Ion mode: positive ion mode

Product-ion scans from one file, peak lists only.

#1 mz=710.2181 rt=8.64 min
(710.2252 100)

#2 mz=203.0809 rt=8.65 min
(180.9553 25)
(203.0814 100)

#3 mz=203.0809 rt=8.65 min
(81.0447 9)
(101.0709 4)
(111.0201 9)
(144.9821 94)
(145.9854 5)
(146.9803 42)
(184.9854 8)
(203.0809 100)

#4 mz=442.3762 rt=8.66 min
(441.3727 100)
(442.3759 32)

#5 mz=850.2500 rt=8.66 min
(850.2497 100)

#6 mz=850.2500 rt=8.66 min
(223.0638 20)
(285.0099 36)
(299.0619 38)
(355.0700 100)
(359.0284 26)
(371.1014 89)
(429.0888 37)
(445.1201 45)
(815.2141 17)
(850.2499 34)

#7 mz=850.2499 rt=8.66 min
(223.0638 18)
(285.0099 35)
(299.0619 42)
(355.0700 100)
(359.0286 27)
(371.1014 88)
(429.0888 37)
(445.1198 45)
(815.2125 16)
(850.2511 32)

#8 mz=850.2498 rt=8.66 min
(91.0574 24)
(149.0449 25)
(225.0432 60)
(281.0511 22)
(285.0097 52)
(299.0620 53)
(355.0702 100)
(359.0287 22)
(371.1016 50)
(429.0890 37)

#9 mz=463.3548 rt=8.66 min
(51.4840 5)
(463.3540 100)

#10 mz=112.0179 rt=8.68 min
(110.0199 42)
(112.0179 100)

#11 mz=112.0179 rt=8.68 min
(89.0019 100)
(98.0072 20)
(100.5099 82)
(112.0179 56)

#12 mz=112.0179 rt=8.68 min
(89.0020 100)
(100.5100 97)
(112.0180 81)

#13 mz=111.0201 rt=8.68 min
(42.0338 14)
(78.9989 12)
(88.0042 100)
(89.0018 9)
(97.0095 22)
(111.0203 54)

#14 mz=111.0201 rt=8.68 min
(42.0338 12)
(88.0042 100)
(97.0095 26)
(111.0203 73)

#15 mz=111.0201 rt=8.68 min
(42.0339 12)
(78.9990 12)
(88.0042 100)
(97.0094 24)
(111.0202 52)

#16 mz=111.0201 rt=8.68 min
(88.0042 100)
(97.0095 21)
(99.5122 78)
(111.0202 50)

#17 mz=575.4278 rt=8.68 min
(63.9369 5)
(319.2240 1)
(575.4286 100)

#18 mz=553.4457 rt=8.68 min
(553.4459 100)

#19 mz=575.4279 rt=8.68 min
(575.4279 100)

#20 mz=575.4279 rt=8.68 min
(63.9369 5)
(319.2250 1)
(575.4282 100)

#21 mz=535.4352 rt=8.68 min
(535.4352 100)

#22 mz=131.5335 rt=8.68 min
(88.0042 62)
(97.0095 15)
(111.0203 100)
(112.0179 18)
(115.9641 15)

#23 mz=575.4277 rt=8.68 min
(63.9369 5)
(319.2245 2)
(575.4281 100)

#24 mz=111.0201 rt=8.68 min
(88.0043 44)
(90.5069 17)
(97.0096 13)
(99.5123 100)
(100.5099 11)
(108.5177 8)
(111.0203 85)

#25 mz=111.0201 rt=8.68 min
(88.0042 48)
(90.5069 20)
(99.5122 100)
(111.0203 78)

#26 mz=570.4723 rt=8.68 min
(461.3388 100)
(462.3421 32)
(570.4724 80)

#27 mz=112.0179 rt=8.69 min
(89.0019 42)
(100.5100 100)
(112.0180 95)

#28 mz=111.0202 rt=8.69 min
(42.0339 8)
(78.9990 11)
(88.0043 66)
(97.0096 14)
(111.0204 100)

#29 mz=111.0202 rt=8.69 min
(78.9989 11)
(88.0043 68)
(97.0095 14)
(111.0203 100)

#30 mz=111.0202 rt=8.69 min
(78.9990 10)
(88.0043 54)
(97.0096 11)
(111.0203 100)
